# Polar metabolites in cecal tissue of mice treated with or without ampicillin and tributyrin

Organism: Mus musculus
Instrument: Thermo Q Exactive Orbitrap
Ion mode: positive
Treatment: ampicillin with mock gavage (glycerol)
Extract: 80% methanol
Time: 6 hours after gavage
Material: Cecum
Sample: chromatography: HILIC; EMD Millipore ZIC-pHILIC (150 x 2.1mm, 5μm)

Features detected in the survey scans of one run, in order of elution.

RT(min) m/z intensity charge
0.32 72.954 4.6e4 -
0.91 72.963 4.7e4 -
1.05 72.965 4.6e4 -
1.24 72.966 5.0e4 -
1.57 72.968 4.5e4 -
1.74 72.969 5.0e4 -
1.80 194.085 2.3e5 1
1.84 792.550 1.4e5 -
1.87 794.567 4.1e5 -
1.87 753.542 3.2e5 1
1.87 447.287 2.7e5 -
1.87 491.292 2.1e5 -
1.87 749.586 2.0e5 -
1.87 469.271 1.9e5 -
1.87 751.526 1.6e5 -
1.87 711.531 9.6e4 -
1.87 717.525 9.5e4 -
1.87 723.495 8.7e4 -
1.87 704.558 7.7e4 -
1.87 554.441 7.2e4 -
1.87 695.504 6.9e4 -
1.87 733.557 5.9e4 1
1.87 750.510 5.4e4 -
1.87 760.583 5.2e4 -
1.87 709.517 5.0e4 -
1.87 735.531 4.9e4 -
1.90 369.352 7.6e4 1
1.90 725.510 3.8e5 1
1.90 703.526 3.6e5 1
1.90 729.541 3.4e5 -
1.90 843.515 3.1e5 -
1.90 783.496 3.0e5 1
1.90 692.522 2.7e5 1
1.90 795.516 2.7e5 -
1.90 810.527 2.3e5 -
1.90 858.528 2.3e5 1
1.90 834.529 2.2e5 1
1.90 672.342 2.2e5 1
1.90 727.524 2.1e5 1
1.90 780.554 2.1e5 -
